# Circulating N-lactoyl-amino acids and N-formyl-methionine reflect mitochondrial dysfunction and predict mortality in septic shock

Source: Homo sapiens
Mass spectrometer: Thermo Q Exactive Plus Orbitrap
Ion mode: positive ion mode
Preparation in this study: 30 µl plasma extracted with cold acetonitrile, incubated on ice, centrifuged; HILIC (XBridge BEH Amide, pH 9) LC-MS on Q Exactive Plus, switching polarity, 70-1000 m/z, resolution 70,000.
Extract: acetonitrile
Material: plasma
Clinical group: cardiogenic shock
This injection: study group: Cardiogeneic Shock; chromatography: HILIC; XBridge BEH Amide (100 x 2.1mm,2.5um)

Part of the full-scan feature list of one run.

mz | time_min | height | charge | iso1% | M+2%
710.961 | 5.78 | 5.0e5 | - | - | -
471.976 | 5.78 | 4.9e5 | - | - | -
553.979 | 5.78 | 4.8e5 | - | - | -
257.143 | 5.78 | 4.7e5 | - | - | -
105.027 | 5.78 | 4.7e5 | - | - | -
778.032 | 5.78 | 4.4e5 | - | - | -
628.958 | 5.78 | 4.2e5 | - | - | -
635.981 | 5.78 | 4.1e5 | - | - | -
694.024 | 5.78 | 3.8e5 | - | - | -
800.950 | 5.78 | 3.7e5 | - | - | -
640.938 | 5.78 | 3.6e5 | - | - | -
882.953 | 5.78 | 3.6e5 | - | - | -
298.025 | 5.78 | 3.3e5 | - | - | -
301.035 | 5.78 | 3.3e5 | - | - | -
216.022 | 5.78 | 2.8e5 | - | - | -
296.060 | 5.78 | 2.7e5 | - | - | -
318.191 | 5.78 | 2.5e5 | - | - | -
717.985 | 5.78 | 2.2e5 | - | - | -
138.013 | 5.78 | 1.6e5 | - | - | -
824.911 | 5.78 | 1.3e5 | - | - | -
90.977 | 5.80 | 9.9e5 | - | - | -
694.987 | 5.80 | 9.1e5 | - | - | -
614.027 | 5.80 | 7.5e5 | - | - | -
696.030 | 5.80 | 6.1e5 | - | - | -
776.989 | 5.80 | 5.3e5 | - | - | -
268.851 | 5.80 | 5.2e5 | - | - | -
78.106 | 5.80 | 3.9e5 | - | - | -
156.042 | 5.80 | 3.3e5 | - | - | -
858.992 | 5.80 | 3.2e5 | - | - | -
698.980 | 5.80 | 3.1e5 | - | - | -
776.026 | 5.80 | 2.8e5 | - | - | -
722.942 | 5.80 | 2.6e5 | - | - | -
534.493 | 5.80 | 2.5e5 | - | - | -
616.496 | 5.80 | 2.5e5 | - | - | -
399.927 | 5.80 | 1.4e5 | - | - | -
813.998 | 5.82 | 1.2e6 | 2 | 50 | -
485.986 | 5.82 | 1.1e6 | 2 | 29 | -
703.475 | 5.82 | 1.0e6 | - | - | -
336.986 | 5.82 | 9.0e5 | - | - | -
575.976 | 5.82 | 8.1e5 | - | - | -
785.479 | 5.82 | 7.7e5 | - | - | -
500.991 | 5.82 | 7.3e5 | - | - | -
802.020 | 5.82 | 7.0e5 | 2 | 59 | -
664.997 | 5.82 | 5.1e5 | - | - | -
669.960 | 5.82 | 4.5e5 | - | - | -
751.962 | 5.82 | 4.2e5 | - | - | -
838.462 | 5.82 | 4.1e5 | - | - | -
739.981 | 5.82 | 4.0e5 | - | - | -
135.003 | 5.82 | 3.9e5 | - | - | -
792.964 | 5.82 | 3.7e5 | - | - | -
587.957 | 5.82 | 3.6e5 | - | - | -
843.519 | 5.82 | 3.4e5 | - | - | -
580.971 | 5.82 | 3.3e5 | - | - | -
128.947 | 5.82 | 3.1e5 | - | - | -
949.484 | 5.82 | 2.7e5 | - | - | -
761.518 | 5.82 | 2.5e5 | - | - | -
763.943 | 5.82 | 2.3e5 | - | - | -
87.749 | 5.82 | 2.2e5 | - | - | -
542.068 | 5.82 | 2.2e5 | - | - | -
891.945 | 5.82 | 2.1e5 | - | - | -
492.041 | 5.82 | 1.9e5 | - | - | -
837.960 | 5.84 | 1.2e6 | - | - | -
854.999 | 5.84 | 1.1e6 | 1 | 27 | -
650.494 | 5.84 | 1.0e6 | 2 | 45 | -
418.988 | 5.84 | 1.0e6 | - | - | -
691.495 | 5.84 | 9.4e5 | - | - | -
228.022 | 5.84 | 8.4e5 | - | - | -
878.961 | 5.84 | 8.3e5 | - | - | -
732.497 | 5.84 | 8.1e5 | - | - | -
75.444 | 5.84 | 8.1e5 | - | - | -
896.002 | 5.84 | 7.8e5 | - | - | -
960.963 | 5.84 | 7.1e5 | - | - | -
128.948 | 5.84 | 7.0e5 | - | - | -
756.458 | 5.84 | 7.0e5 | - | - | -
884.021 | 5.84 | 5.6e5 | - | - | -
855.501 | 5.84 | 5.2e5 | 2 | 56 | -
251.983 | 5.84 | 4.7e5 | - | - | -
582.994 | 5.84 | 4.4e5 | - | - | -
84.556 | 5.84 | 4.2e5 | - | - | -
534.975 | 5.84 | 4.2e5 | - | - | -
879.461 | 5.84 | 4.0e5 | - | - | -
920.463 | 5.84 | 3.4e5 | - | - | -
978.003 | 5.84 | 3.3e5 | - | - | -
442.950 | 5.84 | 2.8e5 | - | - | -
93.667 | 5.84 | 2.5e5 | - | - | -
657.979 | 5.84 | 2.5e5 | - | - | -
108.249 | 5.84 | 2.1e5 | - | - | -
554.999 | 5.84 | 2.0e5 | - | - | -
365.105 | 5.86 | 1.1e6 | - | - | -
907.982 | 5.86 | 9.4e5 | - | - | -
744.477 | 5.86 | 8.0e5 | 2 | 46 | -
87.977 | 5.86 | 7.7e5 | - | - | -
720.015 | 5.86 | 7.2e5 | - | - | -
919.963 | 5.86 | 6.8e5 | - | - | -
638.011 | 5.86 | 6.7e5 | - | - | -
773.499 | 5.86 | 5.6e5 | - | - | -
867.482 | 5.86 | 5.4e5 | - | - | -
989.985 | 5.86 | 5.3e5 | - | - | -
616.977 | 5.86 | 4.8e5 | - | - | -
937.004 | 5.86 | 4.6e5 | 2 | 59 | -
908.482 | 5.86 | 3.8e5 | - | - | -
950.960 | 5.86 | 3.6e5 | - | - | -
662.975 | 5.86 | 3.5e5 | - | - | -
104.984 | 5.86 | 3.4e5 | - | - | -
896.501 | 5.86 | 2.9e5 | - | - | -
679.514 | 5.86 | 2.9e5 | - | - | -
747.000 | 5.86 | 2.8e5 | - | - | -
961.464 | 5.86 | 2.6e5 | - | - | -
143.154 | 5.86 | 2.5e5 | - | - | -
645.433 | 5.86 | 2.4e5 | - | - | -
505.954 | 5.86 | 2.3e5 | - | - | -
172.980 | 5.88 | 8.7e5 | - | - | -
244.954 | 5.88 | 8.2e5 | - | - | -
268.970 | 5.88 | 4.8e5 | - | - | -
497.145 | 5.88 | 2.9e5 | - | - | -
360.946 | 5.88 | 2.8e5 | - | - | -
80.948 | 5.88 | 2.4e5 | - | - | -
186.979 | 5.88 | 2.4e5 | - | - | -
524.952 | 5.88 | 2.0e5 | - | - | -
570.011 | 5.89 | 1.0e6 | 2 | 41 | -
847.064 | 5.89 | 6.9e5 | - | - | -
104.957 | 5.89 | 5.9e5 | - | - | -
929.067 | 5.89 | 4.2e5 | - | - | -
734.017 | 5.89 | 3.1e5 | - | - | -
765.061 | 5.91 | 1.3e6 | - | - | -
543.014 | 5.91 | 1.2e6 | - | - | -
707.019 | 5.91 | 1.0e6 | - | - | -
441.094 | 5.91 | 9.2e5 | - | - | -
611.013 | 5.91 | 8.7e5 | - | - | -
789.022 | 5.91 | 8.0e5 | - | - | -
207.014 | 5.91 | 7.2e5 | - | - | -
581.992 | 5.91 | 6.9e5 | - | - | -
523.097 | 5.91 | 6.9e5 | - | - | -
529.010 | 5.91 | 6.7e5 | - | - | -
459.030 | 5.91 | 6.4e5 | - | - | -
377.028 | 5.91 | 6.3e5 | - | - | -
663.995 | 5.91 | 6.3e5 | - | - | -
652.015 | 5.91 | 6.2e5 | - | - | -
622.995 | 5.91 | 5.9e5 | 2 | 54 | -
540.991 | 5.91 | 5.7e5 | 2 | 41 | -
687.103 | 5.91 | 5.7e5 | - | - | -
359.091 | 5.91 | 5.5e5 | - | - | -
693.016 | 5.91 | 5.4e5 | - | - | -
605.100 | 5.91 | 4.6e5 | - | - | -
871.026 | 5.91 | 4.5e5 | - | - | -
541.033 | 5.91 | 4.3e5 | - | - | -
511.970 | 5.91 | 3.5e5 | - | - | -
634.974 | 5.91 | 3.2e5 | - | - | -
552.970 | 5.91 | 3.2e5 | - | - | -
611.514 | 5.91 | 3.1e5 | - | - | -
102.055 | 5.91 | 2.7e5 | - | - | -
123.053 | 5.91 | 2.6e5 | - | - | -
839.982 | 5.91 | 2.2e5 | - | - | -
289.017 | 5.91 | 2.0e5 | - | - | -
529.512 | 5.91 | 1.8e5 | - | - | -
253.015 | 5.93 | 5.6e5 | - | - | -
499.989 | 5.93 | 4.6e5 | - | - | -
400.989 | 5.93 | 4.0e5 | - | - | -
371.020 | 5.93 | 3.8e5 | - | - | -
101.071 | 5.93 | 3.8e5 | - | - | -
566.974 | 5.93 | 3.6e5 | - | - | -
593.973 | 5.93 | 3.4e5 | - | - | -
603.034 | 5.93 | 3.4e5 | - | - | -
828.000 | 5.93 | 3.3e5 | 1 | 66 | -
953.028 | 5.93 | 3.2e5 | - | - | -
730.980 | 5.93 | 2.8e5 | - | - | -
564.995 | 5.93 | 2.3e5 | - | - | -
984.926 | 5.93 | 1.8e5 | - | - | -
268.962 | 5.93 | 1.5e5 | - | - | -
364.046 | 5.95 | 8.6e5 | - | - | -
268.975 | 5.95 | 6.7e5 | - | - | -
446.049 | 5.95 | 4.8e5 | - | - | -
304.026 | 5.95 | 2.6e5 | - | - | -
388.007 | 5.95 | 1.7e5 | - | - | -
282.043 | 5.97 | 1.0e6 | - | - | -
110.071 | 5.97 | 6.5e5 | - | - | -
563.038 | 5.97 | 5.5e5 | - | - | -
528.052 | 5.97 | 4.7e5 | - | - | -
269.147 | 5.97 | 4.1e5 | - | - | -
212.100 | 5.97 | 3.6e5 | - | - | -
234.082 | 5.97 | 3.5e5 | - | - | -
645.041 | 5.97 | 3.2e5 | - | - | -
187.079 | 5.97 | 2.3e5 | - | - | -
419.983 | 5.97 | 2.3e5 | - | - | -
551.003 | 5.97 | 2.1e5 | - | - | -
235.027 | 5.99 | 1.2e6 | - | - | -
187.004 | 5.99 | 1.2e6 | - | - | -
109.060 | 5.99 | 1.0e6 | - | - | -
399.033 | 5.99 | 8.5e5 | - | - | -
232.017 | 5.99 | 7.1e5 | - | - | -
106.050 | 5.99 | 6.6e5 | - | - | -
340.991 | 5.99 | 6.3e5 | - | - | -
481.035 | 5.99 | 6.1e5 | - | - | -
257.009 | 5.99 | 5.3e5 | - | - | -
241.154 | 5.99 | 4.7e5 | - | - | -
422.994 | 5.99 | 4.6e5 | - | - | -
396.022 | 5.99 | 4.6e5 | - | - | -
478.025 | 5.99 | 4.6e5 | - | - | -
217.155 | 5.99 | 4.1e5 | - | - | -
505.036 | 5.99 | 3.5e5 | - | - | -
337.981 | 5.99 | 3.3e5 | - | - | -
197.065 | 5.99 | 3.2e5 | - | - | -
560.028 | 5.99 | 2.8e5 | - | - | -
587.000 | 5.99 | 2.7e5 | - | - | -
239.136 | 5.99 | 2.6e5 | - | - | -
169.980 | 5.99 | 2.4e5 | - | - | -
187.013 | 5.99 | 1.6e5 | - | - | -
155.043 | 6.01 | 1.2e6 | - | - | -
133.061 | 6.01 | 1.1e6 | - | - | -
341.031 | 6.01 | 9.3e5 | - | - | -
128.948 | 6.01 | 9.3e5 | - | - | -
259.027 | 6.01 | 8.2e5 | - | - | -
414.108 | 6.01 | 7.3e5 | - | - | -
423.033 | 6.01 | 5.1e5 | - | - | -
175.083 | 6.01 | 3.6e5 | - | - | -
78.106 | 6.01 | 3.1e5 | - | - | -
526.100 | 6.01 | 3.0e5 | - | - | -
587.039 | 6.01 | 2.8e5 | - | - | -
364.992 | 6.01 | 2.4e5 | - | - | -
263.137 | 6.01 | 2.2e5 | - | - | -
179.062 | 6.01 | 2.2e5 | - | - | -
446.994 | 6.01 | 2.2e5 | - | - | -
692.058 | 6.01 | 1.8e5 | - | - | -
109.026 | 6.03 | 8.6e5 | - | - | -
296.066 | 6.03 | 8.6e5 | - | - | -
332.106 | 6.03 | 6.7e5 | - | - | -
128.960 | 6.03 | 6.6e5 | - | - | -
184.073 | 6.03 | 4.9e5 | - | - | -
128.961 | 6.03 | 3.2e5 | - | - | -
354.009 | 6.03 | 1.9e5 | - | - | -
166.084 | 6.03 | 1.5e5 | - | - | -
239.014 | 6.05 | 9.4e5 | - | - | -
217.082 | 6.05 | 8.0e5 | - | - | -
239.064 | 6.05 | 6.5e5 | - | - | -
321.016 | 6.05 | 5.4e5 | - | - | -
283.027 | 6.05 | 4.8e5 | - | - | -
498.969 | 6.05 | 3.4e5 | - | - | -
105.002 | 6.05 | 2.9e5 | - | - | -
284.062 | 6.05 | 1.8e5 | - | - | -
261.046 | 6.07 | 7.7e5 | - | - | -
481.428 | 6.07 | 2.8e5 | - | - | -
821.419 | 6.07 | 2.6e5 | - | - | -
104.973 | 6.07 | 1.2e5 | - | - | -
460.065 | 6.09 | 7.9e5 | - | - | -
331.111 | 6.09 | 7.6e5 | - | - | -
309.128 | 6.09 | 4.2e5 | - | - | -
336.051 | 6.09 | 4.0e5 | - | - | -
469.448 | 6.09 | 3.9e5 | - | - | -
296.009 | 6.11 | 1.0e6 | - | - | -
466.076 | 6.11 | 6.6e5 | - | - | -
124.087 | 6.11 | 6.0e5 | - | - | -
548.079 | 6.11 | 5.5e5 | - | - | -
253.999 | 6.11 | 5.1e5 | - | - | -
353.093 | 6.11 | 4.9e5 | - | - | -
402.023 | 6.11 | 4.3e5 | - | - | -
254.049 | 6.11 | 4.0e5 | - | - | -
378.012 | 6.11 | 3.7e5 | - | - | -
542.926 | 6.11 | 3.5e5 | - | - | -
408.034 | 6.11 | 3.2e5 | - | - | -
324.052 | 6.11 | 3.1e5 | - | - | -
484.026 | 6.11 | 3.0e5 | - | - | -
125.071 | 6.11 | 2.7e5 | - | - | -
152.079 | 6.11 | 2.5e5 | - | - | -
242.048 | 6.11 | 2.3e5 | - | - | -
460.015 | 6.11 | 2.3e5 | - | - | -
565.979 | 6.11 | 2.3e5 | - | - | -
153.064 | 6.11 | 2.1e5 | - | - | -
774.858 | 6.11 | 1.9e5 | - | - | -
692.854 | 6.11 | 1.7e5 | - | - | -
542.068 | 6.12 | 8.3e5 | - | - | -
586.891 | 6.12 | 7.6e5 | - | - | -
624.070 | 6.12 | 6.7e5 | - | - | -
709.894 | 6.12 | 4.3e5 | - | - | -
563.431 | 6.12 | 3.1e5 | - | - | -
481.915 | 6.12 | 2.9e5 | - | - | -
639.873 | 6.12 | 2.4e5 | - | - | -
680.873 | 6.12 | 2.0e5 | - | - | -
788.077 | 6.12 | 1.9e5 | - | - | -
803.878 | 6.12 | 1.9e5 | - | - | -
712.083 | 6.12 | 1.7e5 | - | - | -
648.031 | 6.12 | 1.7e5 | - | - | -
427.944 | 6.12 | 1.6e5 | - | - | -
128.949 | 6.14 | 9.3e5 | - | - | -
130.958 | 6.14 | 9.2e5 | - | - | -
438.916 | 6.14 | 8.3e5 | - | - | -
533.909 | 6.14 | 7.0e5 | - | - | -
574.910 | 6.14 | 6.6e5 | - | - | -
630.081 | 6.14 | 5.3e5 | - | - | -
563.933 | 6.14 | 4.8e5 | - | - | -
686.435 | 6.14 | 4.8e5 | - | - | -
186.981 | 6.14 | 3.9e5 | - | - | -
346.121 | 6.14 | 3.7e5 | - | - | -
522.430 | 6.14 | 3.6e5 | - | - | -
684.924 | 6.14 | 3.6e5 | - | - | -
545.888 | 6.14 | 3.4e5 | - | - | -
996.906 | 6.14 | 3.0e5 | - | - | -
415.958 | 6.14 | 2.8e5 | - | - | -
739.417 | 6.14 | 2.4e5 | - | - | -
482.906 | 6.14 | 2.3e5 | - | - | -
128.905 | 6.14 | 2.1e5 | - | - | -
973.946 | 6.14 | 2.1e5 | - | - | -
80.948 | 6.14 | 2.0e5 | - | - | -
252.953 | 6.14 | 1.9e5 | - | - | -
598.872 | 6.14 | 1.9e5 | - | - | -
938.862 | 6.14 | 1.6e5 | - | - | -
485.986 | 6.16 | 1.1e6 | 2 | 34 | -
269.018 | 6.16 | 1.0e6 | - | - | -
697.914 | 6.16 | 9.2e5 | - | - | -
270.977 | 6.16 | 8.4e5 | - | - | -
510.449 | 6.16 | 7.8e5 | - | - | -
518.966 | 6.16 | 7.3e5 | - | - | -
615.912 | 6.16 | 7.1e5 | - | - | -
633.453 | 6.16 | 6.3e5 | - | - | -
187.007 | 6.16 | 5.4e5 | - | - | -
809.439 | 6.16 | 4.6e5 | 2 | 100 | -
850.442 | 6.16 | 4.4e5 | - | - | -
604.432 | 6.16 | 3.9e5 | - | - | -
884.020 | 6.16 | 3.7e5 | - | - | -
791.898 | 6.16 | 3.4e5 | - | - | -
926.882 | 6.16 | 3.0e5 | - | - | -
474.000 | 6.16 | 2.7e5 | - | - | -
662.974 | 6.16 | 2.6e5 | - | - | -
885.881 | 6.16 | 2.3e5 | - | - | -
844.880 | 6.16 | 2.3e5 | - | - | -
71.657 | 6.16 | 2.0e5 | - | - | -
903.423 | 6.16 | 1.7e5 | - | - | -
628.393 | 6.16 | 1.5e5 | - | - | -
308.990 | 6.16 | 1.4e5 | - | - | -
767.937 | 6.18 | 1.0e6 | - | - | -
738.917 | 6.18 | 9.0e5 | - | - | -
602.922 | 6.18 | 5.4e5 | - | - | -
105.004 | 6.18 | 3.5e5 | - | - | -
78.106 | 6.18 | 3.4e5 | - | - | -
891.442 | 6.18 | 3.0e5 | 2 | 122 | -
985.426 | 6.18 | 2.4e5 | - | - | -
178.009 | 6.18 | 2.2e5 | - | - | -
518.014 | 6.18 | 2.0e5 | - | - | -
434.984 | 6.18 | 1.8e5 | - | - | -
199.990 | 6.18 | 1.5e5 | - | - | -
779.917 | 6.20 | 9.1e5 | - | - | -
878.960 | 6.20 | 8.4e5 | - | - | -
226.983 | 6.20 | 8.0e5 | - | - | -
704.953 | 6.20 | 8.0e5 | 1 | 20 | -
592.452 | 6.20 | 7.8e5 | - | - | -
75.444 | 6.20 | 6.7e5 | - | - | -
715.456 | 6.20 | 6.6e5 | - | - | -
785.479 | 6.20 | 6.4e5 | - | - | -
645.434 | 6.20 | 4.8e5 | 2 | 126 | -
727.437 | 6.20 | 4.4e5 | - | - | -
212.972 | 6.20 | 3.6e5 | - | - | -
862.423 | 6.20 | 3.2e5 | - | - | -
226.976 | 6.20 | 3.1e5 | - | - | -
932.443 | 6.20 | 2.4e5 | - | - | -
269.031 | 6.20 | 2.0e5 | - | - | -
334.956 | 6.20 | 1.6e5 | - | - | -
93.667 | 6.20 | 1.5e5 | - | - | -
646.936 | 6.20 | 1.5e5 | - | - | -
253.974 | 6.20 | 1.3e5 | - | - | -
527.490 | 6.22 | 1.3e6 | - | - | -
580.472 | 6.22 | 1.3e6 | - | - | -
539.470 | 6.22 | 1.2e6 | - | - | -
837.959 | 6.22 | 1.2e6 | - | - | -
825.978 | 6.22 | 1.2e6 | - | - | -
609.492 | 6.22 | 1.1e6 | 2 | 37 | -
867.984 | 6.22 | 1.1e6 | - | - | -
772.996 | 6.22 | 1.0e6 | - | - | -
919.963 | 6.22 | 1.0e6 | - | - | -
849.940 | 6.22 | 9.4e5 | - | - | -
621.473 | 6.22 | 9.3e5 | - | - | -
650.494 | 6.22 | 8.9e5 | - | - | -
660.964 | 6.22 | 8.9e5 | - | - | -
703.476 | 6.22 | 8.4e5 | - | - | -
691.495 | 6.22 | 8.4e5 | - | - | -
813.999 | 6.22 | 8.3e5 | - | - | -
744.478 | 6.22 | 8.0e5 | - | - | -
732.497 | 6.22 | 6.7e5 | - | - | -
786.954 | 6.22 | 6.7e5 | - | - | -
931.943 | 6.22 | 6.5e5 | - | - | -
907.981 | 6.22 | 6.3e5 | - | - | -
432.973 | 6.22 | 6.1e5 | - | - | -
720.014 | 6.22 | 5.9e5 | - | - | -
826.481 | 6.22 | 5.6e5 | - | - | -
950.961 | 6.22 | 5.3e5 | - | - | -
854.999 | 6.22 | 5.2e5 | 2 | 65 | -
873.901 | 6.22 | 4.9e5 | - | - | -
742.967 | 6.22 | 4.9e5 | - | - | -
797.458 | 6.22 | 4.7e5 | - | - | -
896.002 | 6.22 | 4.4e5 | - | - | -
638.011 | 6.22 | 4.3e5 | - | - | -
802.018 | 6.22 | 4.1e5 | - | - | -
481.930 | 6.22 | 4.0e5 | - | - | -
768.438 | 6.22 | 3.7e5 | 2 | 52 | -
937.002 | 6.22 | 3.6e5 | - | - | -
773.499 | 6.22 | 3.5e5 | - | - | -
920.463 | 6.22 | 3.5e5 | - | - | -
84.556 | 6.22 | 3.5e5 | - | - | -
989.985 | 6.22 | 3.3e5 | - | - | -
961.465 | 6.22 | 2.8e5 | - | - | -
546.955 | 6.22 | 2.6e5 | - | - | -
698.416 | 6.22 | 2.6e5 | - | - | -
